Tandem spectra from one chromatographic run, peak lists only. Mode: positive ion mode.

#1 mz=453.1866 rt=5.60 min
dominant (>50%): [453.1866]
minor (<15%): [105.0710; 110.0709; 116.0703; 129.1001; 169.1541; 171.0778; 187.0709; 192.0296; 207.1062; 209.1307; 211.1448; 236.9691; 249.0906; 266.1600; 267.1069; 284.1417; 302.2632; 305.0550; 319.1107; 408.0905; 434.9774]

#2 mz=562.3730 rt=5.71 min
dominant (>50%): [362.2665]
intermediate (15-50%): [123.1168; 219.1733; 363.2702; 562.3720]
minor (<15%): [98.9722; 103.0555; 120.0833; 129.0993; 129.1236; 156.0773; 208.1115; 215.1409; 219.0890; 244.1275; 266.1719; 337.6997; 339.1697; 360.9155; 369.6570; 391.6673; 400.1508]

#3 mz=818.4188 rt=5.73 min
dominant (>50%): [818.4167]
minor (<15%): [129.1064; 147.0821; 175.1130; 185.1267; 230.1145; 237.0946; 270.1380; 286.1313; 374.1073; 376.0282; 439.1913; 469.6532; 502.2005; 538.3268; 585.1826; 593.3517; 644.0048; 676.3148; 771.7567; 777.2997; 816.4289]

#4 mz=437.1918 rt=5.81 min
dominant (>50%): [437.1920]
intermediate (15-50%): [95.0818; 99.0434; 107.0587; 120.0862; 121.1026; 128.0641; 137.0919; 140.9977; 141.0723; 194.9993; 211.1419; 239.1667; 266.1684; 281.0833; 283.0831; 303.1185; 332.2208; 397.2097; 413.9054]
minor (<15%): [140.1483; 166.9997]

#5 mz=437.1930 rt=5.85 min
dominant (>50%): [437.1920]
minor (<15%): [95.0877; 101.9727; 112.0875; 115.0894; 116.0724; 129.1281; 146.0594; 155.0534; 156.0773; 177.0860; 181.0225; 185.1645; 193.1330; 202.1078; 275.0970; 278.1252; 303.1182; 308.9068; 337.1555; 392.2151; 406.9950]

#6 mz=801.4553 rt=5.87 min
dominant (>50%): [801.4562]
intermediate (15-50%): [437.1898]
minor (<15%): [119.0851; 122.0210; 201.1679; 226.2310; 237.7347; 304.1183; 341.2301; 355.2058; 370.1462; 373.1967; 389.2477; 407.1835; 438.1867; 462.0167; 589.0405; 593.0999; 598.6313; 623.8851; 639.9193; 799.4668]

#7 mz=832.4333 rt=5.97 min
dominant (>50%): [832.4335]
minor (<15%): [86.0999; 196.0992; 203.0858; 211.0264; 247.0984; 278.1366; 289.1087; 305.0498; 401.2807; 403.3094; 419.1345; 437.1782; 473.1954; 475.2211; 491.2166; 690.3228; 691.3264; 709.2892; 716.4114; 814.4048; 830.4410]

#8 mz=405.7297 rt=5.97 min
dominant (>50%): [161.1280; 201.1206]
intermediate (15-50%): [81.0737; 102.0922; 109.1013; 162.0004; 166.0868; 167.0061; 182.0250; 197.0366; 200.0348; 217.0613; 239.0388; 243.1291; 255.0762; 262.1885; 293.0880; 295.0718; 325.1231; 352.1327; 353.1324; 366.1434]

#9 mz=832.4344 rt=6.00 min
dominant (>50%): [832.4344]
minor (<15%): [249.1240; 278.0258; 291.1394; 314.1799; 321.0531; 336.1852; 337.1913; 350.1179; 391.1273; 406.1375; 419.1331; 430.0880; 437.1904; 473.2138; 475.2183; 491.2118; 492.2237; 674.3340; 690.3217; 698.3734; 830.4432]

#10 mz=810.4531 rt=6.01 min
dominant (>50%): [810.4506]
minor (<15%): [84.0884; 168.0159; 197.0365; 310.0827; 326.1537; 351.1102; 366.1459; 367.1959; 397.1523; 412.1353; 414.1542; 469.2333; 486.2448; 519.3109; 566.2521; 568.3253; 596.2807; 614.0883; 668.3352; 792.4478; 808.4704]

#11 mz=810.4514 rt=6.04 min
dominant (>50%): [810.4491]
minor (<15%): [131.0005; 149.1189; 229.1163; 230.1152; 249.1752; 274.0759; 285.1302; 339.1549; 351.1340; 392.2065; 397.2415; 409.2545; 414.1591; 437.1837; 452.1744; 506.5663; 566.7406; 597.2751; 614.2607; 650.3345; 808.4466]

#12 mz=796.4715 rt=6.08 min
dominant (>50%): [796.4720]
minor (<15%): [86.0959; 136.0767; 167.1128; 172.0672; 187.1144; 211.0553; 339.1549; 390.1266; 398.2484; 437.1911; 439.3478; 555.2391; 596.3563; 615.3499; 651.3843; 678.3603; 679.3611; 729.9384; 779.4464; 780.4507; 794.4745]

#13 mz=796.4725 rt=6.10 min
dominant (>50%): [796.4709]
minor (<15%): [89.9413; 119.0887; 135.1185; 183.1172; 185.1239; 187.1035; 209.0648; 231.0701; 257.0558; 380.2258; 437.1929; 438.1903; 514.2737; 595.2075; 596.3609; 678.3652; 679.3537; 695.3929; 711.9408; 778.4553; 794.4771]

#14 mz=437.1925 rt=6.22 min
dominant (>50%): [437.1907]
minor (<15%): [97.0496; 105.0710; 116.0724; 120.0833; 126.9867; 133.0642; 134.0715; 151.0696; 155.0138; 158.0928; 239.1651; 252.1651; 288.1186; 303.1205; 308.1003; 311.0907; 346.1200; 348.2756; 370.1539; 372.6861; 433.9458]

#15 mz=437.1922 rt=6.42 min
dominant (>50%): [437.1896]
minor (<15%): [86.0943; 107.0876; 128.0619; 129.1010; 135.0837; 142.1225; 147.0845; 183.0904; 188.1518; 191.1217; 196.9723; 238.1548; 287.1172; 303.1208; 309.2038; 325.1469; 331.1783; 345.2072; 355.9442; 376.2234; 408.1588]

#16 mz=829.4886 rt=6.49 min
dominant (>50%): [829.4849]
minor (<15%): [181.0546; 209.1163; 229.1566; 233.1749; 326.9631; 361.1836; 435.1847; 443.1557; 459.2224; 463.2780; 486.0030; 487.2088; 497.0864; 505.3234; 523.0911; 538.9576; 539.8809; 599.1177; 692.3665; 827.4969; 827.5931]

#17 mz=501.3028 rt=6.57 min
dominant (>50%): [501.3024]
intermediate (15-50%): [474.2913]
minor (<15%): [138.0641; 149.0995; 165.0992; 201.1284; 229.1584; 235.1221; 247.2368; 251.2063; 256.1292; 259.1314; 313.2680; 328.0530; 340.1404; 341.2447; 364.9784; 366.2025; 374.1652; 408.9744; 447.9154; 476.1760]

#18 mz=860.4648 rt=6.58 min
dominant (>50%): [860.4653]
minor (<15%): [58.0193; 84.0830; 262.1995; 305.0471; 306.0974; 322.0558; 334.2135; 347.2068; 364.2068; 377.0387; 401.1189; 466.9776; 501.2267; 503.2533; 517.2133; 519.2491; 718.3560; 718.4017; 825.4617; 842.4754; 858.4704]

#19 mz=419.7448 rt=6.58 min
dominant (>50%): [161.1274; 201.1230]
intermediate (15-50%): [84.0830; 86.0962; 102.0902; 197.0350; 198.0510; 200.0389; 212.0343; 213.0669; 227.0430; 237.0353; 254.0665; 255.0773; 256.0806; 281.0572; 299.0688; 339.6847; 350.1440; 352.1293; 364.1272; 414.1595]

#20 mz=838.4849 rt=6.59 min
dominant (>50%): [838.4841]
minor (<15%): [197.0349; 198.0471; 366.1475; 379.1391; 397.1536; 398.1531; 414.1478; 415.1570; 436.2769; 479.2505; 481.2745; 497.2717; 514.2670; 596.2610; 596.3584; 597.3478; 662.3608; 678.3643; 820.4804; 821.4691; 836.4880]

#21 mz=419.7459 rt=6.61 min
dominant (>50%): [201.1222]
intermediate (15-50%): [84.0847; 95.0846; 100.0753; 102.0893; 161.1266; 197.0342; 200.0358; 211.0462; 215.0437; 239.0477; 253.0638; 254.0658; 280.0752; 295.0764; 299.0712; 326.3055; 352.1303; 364.1282; 366.1493; 384.1579; 390.1307]

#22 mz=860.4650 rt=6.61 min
dominant (>50%): [860.4653]
minor (<15%): [146.8219; 239.1014; 305.0589; 320.0642; 321.0458; 334.2073; 336.1936; 337.1942; 364.2091; 387.1969; 404.1313; 452.1281; 487.1564; 501.2332; 519.2438; 537.2542; 558.6498; 592.2968; 718.3605; 719.3484; 858.4691]

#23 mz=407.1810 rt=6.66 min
dominant (>50%): [407.1819]
minor (<15%): [98.0627; 105.0697; 114.0936; 149.0632; 155.9954; 156.9826; 167.0435; 167.1206; 191.1246; 194.9461; 195.0800; 207.0806; 208.0600; 211.1016; 215.0943; 278.1353; 296.1528; 297.1548; 310.2726; 347.1246; 378.7251]

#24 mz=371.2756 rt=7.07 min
dominant (>50%): [371.2747]
intermediate (15-50%): [97.1025; 257.2248; 325.2080; 328.2271; 328.2837]
minor (<15%): [83.0889; 111.1132; 126.0566; 151.0549; 152.0828; 177.0491; 189.0472; 207.8536; 245.0415; 271.1322; 301.1377; 312.2029; 329.2263; 331.1459; 340.3129; 369.2597]

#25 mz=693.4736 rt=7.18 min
dominant (>50%): [693.4703]
minor (<15%): [110.0743; 134.0992; 141.0676; 172.9105; 199.1937; 207.1063; 256.0785; 277.2138; 301.1383; 313.2155; 315.1534; 317.7523; 324.1013; 366.1439; 385.1720; 398.1812; 409.3003; 496.2007; 501.0833; 528.0905; 649.1241]

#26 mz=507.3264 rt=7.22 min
dominant (>50%): [507.3270]
minor (<15%): [98.0352; 102.9003; 105.0711; 134.0671; 139.0775; 156.0728; 163.1209; 171.0614; 187.0927; 207.9053; 210.1210; 229.1316; 261.1387; 289.1861; 327.2920; 333.1458; 343.7762; 381.1845; 421.2109; 429.0452; 472.8642]

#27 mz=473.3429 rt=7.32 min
dominant (>50%): [473.3458]
intermediate (15-50%): [155.0708; 173.1340; 185.1349; 235.1552; 253.1478; 262.1063; 395.0973]
minor (<15%): [116.0660; 129.0602; 136.0722; 145.0953; 187.0030; 201.1370; 209.1624; 213.0726; 277.1715; 300.1313; 329.1486; 345.2148; 386.9337; 416.2709]

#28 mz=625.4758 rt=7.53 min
dominant (>50%): [622.0287; 623.0306]
intermediate (15-50%): [540.0038]
minor (<15%): [327.2281; 328.2318; 331.9532; 353.9573; 393.9716; 413.9737; 415.9724; 455.9856; 475.9913; 477.9888; 541.0081; 558.0152; 623.4125]

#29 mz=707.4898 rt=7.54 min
dominant (>50%): [707.4896]
minor (<15%): [105.0303; 133.0883; 134.0877; 183.0958; 210.8793; 267.2415; 308.1109; 308.1597; 322.8108; 327.2228; 350.2584; 380.2066; 407.2519; 419.2036; 460.2242; 461.4872; 467.3215; 471.7838; 500.7807; 622.0447; 705.5101]

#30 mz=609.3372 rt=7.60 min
dominant (>50%): [609.3379]
intermediate (15-50%): [327.2254; 328.2324]
minor (<15%): [159.0840; 229.1522; 244.1336; 266.1409; 293.2017; 298.1372; 300.1071; 301.1403; 306.3164; 310.0222; 311.2538; 321.2392; 325.2042; 329.2375; 330.2384; 338.1270; 381.1604; 503.5733; 607.4124]

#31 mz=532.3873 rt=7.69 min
dominant (>50%): [532.3811]
intermediate (15-50%): [136.0791; 159.0289; 163.1359; 165.0941; 169.1154; 179.0808; 197.0923; 203.0159; 203.0726; 233.1718; 235.1328; 245.1161; 263.1305; 264.1593; 286.1481; 315.1532; 320.2017; 327.2286; 332.1666; 378.2285; 460.1302]

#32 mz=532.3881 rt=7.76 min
dominant (>50%): [79.0671; 84.0866; 117.0903; 277.1217; 309.2272; 474.3084; 532.3912]
intermediate (15-50%): [87.0480; 99.0803; 101.0575; 108.0806; 120.0811; 157.1213; 166.0558; 170.0498; 173.0935; 175.1374; 293.2135; 322.1717; 367.2845; 368.2671; 501.0252]

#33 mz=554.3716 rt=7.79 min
dominant (>50%): [554.3715]
intermediate (15-50%): [389.2482]
minor (<15%): [97.0692; 98.0568; 155.0708; 161.0616; 208.1346; 233.1721; 284.8172; 290.1357; 301.1362; 301.2137; 313.1979; 327.2228; 331.2056; 374.2882; 380.2105; 387.2309; 390.2548; 447.2893; 463.2483; 504.3403]

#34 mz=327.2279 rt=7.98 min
dominant (>50%): [327.2273]
minor (<15%): [107.0851; 121.0956; 122.1067; 123.1191; 133.0792; 139.1149; 179.0862; 185.0916; 187.1390; 188.1189; 191.9995; 192.0986; 201.1229; 202.0825; 212.8119; 216.8792; 233.0599; 248.2444; 255.1696; 285.2766; 325.2141]

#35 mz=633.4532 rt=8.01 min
dominant (>50%): [633.4542]
minor (<15%): [97.0673; 123.0817; 280.1779; 281.9808; 288.0851; 300.3209; 301.1407; 302.2219; 305.2467; 307.2176; 317.2248; 327.2301; 329.2505; 346.2165; 351.2544; 352.2523; 353.2645; 359.2172; 373.2200; 425.2491; 610.6752]

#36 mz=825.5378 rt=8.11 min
dominant (>50%): [497.2771]
intermediate (15-50%): [351.2505; 498.2791]
minor (<15%): [199.1236; 305.2399; 309.1226; 351.1790; 352.2505; 353.2663; 441.2173; 442.2209; 495.2911; 498.3398; 498.4526; 499.2911; 519.2587]

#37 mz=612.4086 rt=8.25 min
dominant (>50%): [612.4122]
intermediate (15-50%): [327.2288]
minor (<15%): [106.0289; 117.0906; 268.0904; 299.0703; 306.1810; 309.2170; 311.2346; 313.1991; 328.2336; 331.2070; 343.2234; 360.1286; 389.2508; 447.2908; 504.3234; 505.3310; 563.3618; 571.2360; 596.6053; 609.3272]

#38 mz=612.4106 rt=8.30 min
dominant (>50%): [612.4139]
minor (<15%): [87.0524; 117.0876; 123.0905; 172.0387; 175.1292; 233.0749; 264.1796; 307.2219; 313.1977; 317.1998; 327.2226; 343.2238; 389.2551; 403.2385; 420.2180; 447.2875; 455.2274; 503.3329; 505.3331; 563.3687; 610.3165]

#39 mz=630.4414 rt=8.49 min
dominant (>50%): [301.1410; 313.1951; 447.2872; 563.3708; 621.4151]
intermediate (15-50%): [101.0955; 118.9360; 175.1311; 186.1261; 233.1748; 235.1368; 331.2047; 351.2534; 352.2548; 367.2647; 389.2497; 445.2705; 448.2964; 505.3287; 506.3324; 561.3669; 622.4073]

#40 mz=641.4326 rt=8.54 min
dominant (>50%): [641.4345]
intermediate (15-50%): [332.2545]
minor (<15%): [117.0872; 159.1066; 186.1261; 196.1392; 280.1279; 286.2861; 288.2638; 300.1589; 327.2285; 328.2404; 333.1456; 334.2639; 343.2136; 359.0638; 389.2489; 391.7578; 428.1559; 447.2917; 448.2859; 505.3297]

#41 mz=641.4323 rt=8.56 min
dominant (>50%): [332.2522; 641.4316]
minor (<15%): [127.0719; 155.0163; 253.0718; 255.1472; 271.1452; 297.1465; 310.1693; 313.2024; 327.2331; 328.2296; 332.3007; 334.2715; 351.2572; 352.2675; 354.2587; 368.1222; 389.2498; 390.2502; 447.2908; 506.3551]

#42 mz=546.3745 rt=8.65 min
dominant (>50%): [546.3735]
intermediate (15-50%): [322.1292]
minor (<15%): [86.0999; 155.9184; 172.1663; 195.1493; 213.1018; 220.0049; 227.0868; 243.1191; 258.1486; 276.1562; 304.1529; 337.3051; 349.2407; 416.2397; 432.2231; 434.2512; 435.2575; 493.9979; 529.2418; 544.3511]

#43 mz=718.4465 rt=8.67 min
dominant (>50%): [718.4471]
intermediate (15-50%): [658.4235; 659.4323]
minor (<15%): [96.0905; 162.9076; 260.1569; 270.1441; 295.1195; 316.1501; 334.1579; 354.1838; 434.1822; 486.2785; 546.2986; 547.3029; 598.4045; 599.3972; 599.4333; 606.3331; 656.4003; 660.4029; 716.4355]

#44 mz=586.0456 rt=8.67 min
dominant (>50%): [421.2534; 558.0151]
intermediate (15-50%): [171.0614; 317.1870; 422.2575; 475.9938; 495.9889; 559.0102; 586.0388]
minor (<15%): [120.0942; 205.1740; 207.1063; 226.9612; 263.1242; 295.2032; 301.1339; 309.1403; 327.2257; 335.1927; 336.1999; 374.2496; 413.9672]

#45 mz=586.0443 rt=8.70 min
dominant (>50%): [421.2556; 558.0121]
intermediate (15-50%): [301.1394; 413.9666; 422.2568; 423.2592; 494.0044; 586.0436]
minor (<15%): [123.9940; 177.1683; 224.9833; 282.1301; 288.1931; 317.1831; 335.1984; 393.9666; 413.2364; 475.9916; 529.3202; 559.0229; 560.0182; 583.4150]

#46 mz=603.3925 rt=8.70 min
dominant (>50%): [603.3962]
intermediate (15-50%): [301.1383; 307.2092; 321.2401; 327.2232; 361.2116; 389.2065; 491.2611; 521.3856; 543.3836; 544.3808; 601.4269]
minor (<15%): [87.0488; 163.0701; 279.2052; 293.2055; 325.2104; 333.1357; 335.1988; 409.2694; 465.3344; 601.5145]

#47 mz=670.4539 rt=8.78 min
dominant (>50%): [670.4531]
intermediate (15-50%): [117.0905; 447.2828; 563.3746; 608.4261]
minor (<15%): [101.0956; 175.1312; 186.1182; 211.1524; 267.1239; 290.8281; 293.2024; 309.1758; 322.1849; 369.1610; 381.2938; 389.2463; 621.3965; 621.4332; 622.0397; 622.4236; 623.0166]

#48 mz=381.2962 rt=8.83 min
dominant (>50%): [86.0593; 95.0878; 107.0875; 109.1036; 115.0573; 123.1433; 139.1171; 149.1302; 152.0826; 173.0907; 181.1642; 191.1792; 212.1974; 214.2515; 259.2369; 275.2485; 296.2900; 321.3123; 338.3331; 364.3604; 379.2930; 381.2937]

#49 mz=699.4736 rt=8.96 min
dominant (>50%): [699.4709]
minor (<15%): [80.9486; 94.0689; 100.0846; 146.0809; 164.9306; 175.1682; 215.1431; 242.1654; 291.1597; 331.2076; 334.1636; 371.2542; 389.2513; 415.3300; 447.2905; 449.2920; 505.3305; 506.3338; 561.3572; 680.4727; 697.5803]

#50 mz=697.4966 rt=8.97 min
dominant (>50%): [116.0766; 117.0918; 175.1317; 297.1379; 389.2523; 447.2986; 505.3277; 523.4659; 563.3646]
intermediate (15-50%): [44.9817; 99.0790; 115.0775; 151.1501; 186.1236; 187.1116; 255.1520; 318.2022; 335.1219; 337.1861; 345.1997; 558.0670; 680.4585]

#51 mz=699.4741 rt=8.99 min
dominant (>50%): [699.4738]
minor (<15%): [118.0990; 179.1393; 186.1205; 208.1315; 214.1187; 215.1489; 323.3394; 331.1891; 335.2857; 337.1811; 389.2517; 415.3364; 487.3053; 505.3273; 506.3398; 563.3679; 564.3629; 575.3810; 621.4180; 643.4311; 679.4569]

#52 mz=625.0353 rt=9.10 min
dominant (>50%): [622.0279]
intermediate (15-50%): [540.0034; 623.0308]
minor (<15%): [331.9530; 393.9687; 413.9760; 415.9697; 455.9849; 475.9902; 477.9885; 541.0078; 558.0153]

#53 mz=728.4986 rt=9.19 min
dominant (>50%): [728.4913]
minor (<15%): [100.0866; 115.0796; 117.0928; 137.1061; 157.0997; 157.1209; 158.1276; 160.1361; 186.1221; 223.1313; 291.2248; 292.2261; 389.2527; 415.2773; 423.2753; 447.2898; 448.3275; 505.3330; 621.4236; 672.4676; 679.4570]

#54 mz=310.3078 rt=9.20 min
dominant (>50%): [310.3086]
intermediate (15-50%): [93.0690; 116.1066; 175.1470; 184.1833; 193.0389; 220.8781; 263.1013]
minor (<15%): [105.0689; 142.1212; 153.1436; 158.1551; 191.1747; 200.1512; 200.8651; 204.8779; 210.8790; 213.2120; 215.8789; 222.0941; 224.1280; 233.0927]

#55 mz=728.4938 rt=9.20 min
dominant (>50%): [728.4945]
intermediate (15-50%): [563.3737]
minor (<15%): [108.0834; 115.0743; 117.0925; 137.1082; 175.1323; 265.1052; 313.2045; 331.2068; 343.2189; 371.2390; 423.2258; 447.2937; 487.3373; 505.3285; 505.3855; 565.4302; 622.4376; 649.4879; 650.4812; 679.4618]

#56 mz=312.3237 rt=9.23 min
dominant (>50%): [312.3248]
minor (<15%): [76.9936; 79.0496; 91.0520; 93.0689; 107.0811; 114.0954; 116.1074; 132.0557; 144.1101; 171.1164; 191.1515; 200.2043; 203.1769; 211.1212; 226.1856; 227.0983; 237.2226; 254.1220; 291.8921; 309.9410; 310.3026]

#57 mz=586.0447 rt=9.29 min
dominant (>50%): [558.0118]
intermediate (15-50%): [413.9787; 455.9875; 475.9920; 586.0446]
minor (<15%): [109.0981; 121.0280; 131.0184; 177.0848; 181.0515; 191.9547; 226.9754; 246.9299; 248.9738; 252.1233; 269.9412; 289.0058; 290.9250; 373.9524; 393.9695; 493.9941; 559.0142]

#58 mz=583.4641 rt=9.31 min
dominant (>50%): [558.0147]
intermediate (15-50%): [236.1270; 455.9861; 475.9851; 559.0200]
minor (<15%): [95.0603; 109.1002; 136.1159; 147.0770; 163.0746; 250.1861; 267.9854; 284.8065; 329.9680; 331.9514; 332.9271; 411.9848; 493.9840; 494.0188; 496.0035; 558.0821; 559.2828]

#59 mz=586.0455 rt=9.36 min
dominant (>50%): [558.0148]
intermediate (15-50%): [475.9886; 559.0184; 586.0427]
minor (<15%): [100.0877; 121.0653; 136.1089; 139.1099; 146.1240; 168.0466; 218.1099; 236.1340; 244.9351; 254.1435; 331.9433; 393.9692; 413.9756; 433.9863; 455.9915; 495.9893; 544.9445; 560.0179]

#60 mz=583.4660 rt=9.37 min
dominant (>50%): [558.0106]
intermediate (15-50%): [413.9729; 475.9943; 559.0145]
minor (<15%): [156.0174; 171.9782; 179.1150; 197.0773; 236.1309; 236.8218; 243.1465; 265.9459; 270.9090; 289.9767; 301.1381; 314.1899; 393.9641; 393.9908; 454.1158; 455.9726; 503.0457; 537.9957]

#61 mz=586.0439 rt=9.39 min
dominant (>50%): [558.0147]
intermediate (15-50%): [475.9908; 559.0162; 586.0428]
minor (<15%): [133.0789; 167.9996; 177.1242; 181.0864; 183.1116; 192.1395; 254.1366; 289.1718; 290.9287; 310.9955; 371.2172; 378.1853; 393.9752; 411.9716; 413.9670; 416.9352; 482.3982; 494.0010]

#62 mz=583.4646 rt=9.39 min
dominant (>50%): [558.0154]
minor (<15%): [157.0520; 162.0584; 191.9963; 192.9725; 201.9693; 234.1149; 234.1658; 238.1081; 252.1223; 254.1352; 267.9466; 287.0597; 339.2021; 351.9666; 385.1363; 393.9703; 395.1795; 411.9674; 455.9889; 475.9847; 559.0226]

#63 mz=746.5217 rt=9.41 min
dominant (>50%): [117.0903; 389.2458; 505.3303; 563.3766]
intermediate (15-50%): [115.0741; 118.0961; 157.0978; 175.1321; 233.1751; 331.2097; 361.2124; 371.2366; 390.2553; 445.2711; 447.2867; 448.2908; 561.3691; 621.4135; 622.4159; 679.4525; 685.4694; 737.5001]

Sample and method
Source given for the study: environmental samples
Acquired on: maXis
Study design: Bacteria isolated from several cave sites were profiled by untargeted LC-MS/MS metabolomics. Samples were run on multi-well plates together with blank and wash runs.
Preparation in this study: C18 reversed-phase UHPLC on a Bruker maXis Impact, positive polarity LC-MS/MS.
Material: bacterial isolate
Setting: cave
Dataset: Cave Bacteria Metabolic Profiling
